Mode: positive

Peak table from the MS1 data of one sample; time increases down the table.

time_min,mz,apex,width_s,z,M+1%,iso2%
3.81,288.024,1.2e1,4,-,-,-
3.81,683.073,2.1e1,4,-,-,-
3.81,629.137,1.3e1,4,-,-,-
3.82,651.093,9.1e0,4,-,-,-
3.83,371.229,4.8e1,4,-,-,-
3.84,338.547,2.7e1,4,-,-,-
3.85,609.602,1.9e1,4,-,-,-
3.85,171.993,9.1e0,4,-,-,-
3.86,564.141,3.6e1,3,-,-,-
3.86,388.351,2.6e1,4,-,-,-
3.86,302.209,4.5e1,4,-,-,-
3.87,341.143,5.4e1,3,-,-,-
3.87,600.112,4.7e1,3,-,-,-
3.87,1200.236,2.6e1,3,-,-,-
3.87,1184.229,1.9e1,3,-,-,-
3.87,111.978,8.2e0,5,-,-,-
3.88,1182.203,4.9e1,2,-,-,-
3.88,619.079,3.9e1,2,-,-,-
3.89,618.076,3.6e1,3,-,-,-
3.89,745.339,2.1e1,4,-,-,-
3.89,328.223,1.7e1,3,-,-,-
3.90,186.962,2.5e1,4,-,-,-
3.90,708.054,1.7e1,4,-,-,-
3.90,110.016,1.0e1,7,-,-,-
3.92,385.133,4.5e1,4,-,-,-
3.92,1274.233,4.3e1,3,-,-,-
3.92,644.147,3.9e1,4,-,-,-
3.92,442.132,1.6e1,4,-,-,-
3.92,401.176,1.2e1,4,-,-,-
3.92,1176.311,1.2e1,3,-,-,-
3.92,525.160,1.0e1,4,-,-,-
3.92,633.133,4.1e1,4,-,-,-
3.95,130.967,4.7e1,10,-,-,-
3.95,113.964,4.4e1,7,-,-,-
3.95,332.223,3.7e1,4,-,-,-
3.95,589.330,1.1e1,3,-,-,-
3.97,111.983,1.3e1,4,-,-,-
3.97,128.954,3.5e1,7,-,-,-
3.97,141.962,3.2e1,9,-,-,-
3.98,111.020,2.9e1,14,-,-,-
